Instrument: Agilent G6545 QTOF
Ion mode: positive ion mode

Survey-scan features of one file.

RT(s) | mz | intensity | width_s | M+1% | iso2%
497 | 437.411 | 2.5e4 | 3 | 35 | 6
500 | 399.250 | 2.2e4 | 5 | 17 | -
506 | 458.421 | 3.0e4 | 6 | 28 | -
513 | 383.205 | 1.4e5 | 4 | 19 | 3
513 | 406.281 | 5.0e4 | 5 | 21 | 5
519 | 340.394 | 9.9e4 | 3 | 24 | 3
525 | 662.439 | 2.5e4 | 4 | 41 | 10
528 | 505.472 | 2.6e4 | 5 | 32 | 7
529 | 476.426 | 9.6e4 | 3 | 37 | 6
529 | 503.458 | 7.1e4 | 4 | 34 | -
532 | 732.547 | 2.7e4 | 4 | 38 | 9
533 | 609.340 | 5.0e4 | 4 | 40 | 9
533 | 688.521 | 3.6e4 | 5 | 39 | 11
533 | 618.428 | 2.5e4 | 4 | 49 | 12
535 | 644.495 | 4.8e4 | 5 | 37 | 8
535 | 649.450 | 2.2e4 | 5 | - | -
536 | 600.469 | 6.1e4 | 4 | 34 | 7
536 | 605.424 | 2.7e4 | 5 | 31 | 8
536 | 124.964 | 2.6e4 | 115 | 15 | -
537 | 556.443 | 7.6e4 | 4 | 29 | 6
537 | 561.398 | 3.3e4 | 4 | 32 | 9
538 | 512.417 | 7.7e4 | 5 | 27 | 6
538 | 517.372 | 4.3e4 | 5 | 29 | 7
539 | 540.447 | 2.4e4 | 5 | 31 | 8
540 | 468.390 | 7.0e4 | 5 | 23 | 4
540 | 473.346 | 6.9e4 | 4 | 25 | 5
540 | 496.421 | 3.6e4 | 5 | 33 | 6
540 | 517.474 | 1.2e5 | 4 | 33 | -
541 | 429.320 | 1.0e5 | 5 | 24 | 4
541 | 452.395 | 5.5e4 | 5 | 27 | 5
541 | 424.364 | 4.6e4 | 5 | 23 | -
541 | 385.293 | 9.9e4 | 5 | 20 | 3
541 | 408.369 | 7.6e4 | 5 | 24 | 4
542 | 341.267 | 7.9e4 | 4 | 20 | 4
542 | 364.343 | 6.4e4 | 5 | 21 | 3
542 | 380.337 | 2.7e4 | 5 | 24 | 5
542 | 368.426 | 4.8e5 | 4 | 26 | 3
545 | 638.439 | 2.2e4 | 5 | 37 | 11
548 | 543.344 | 2.7e5 | 4 | 32 | 6
548 | 507.273 | 1.4e5 | 4 | 29 | 6
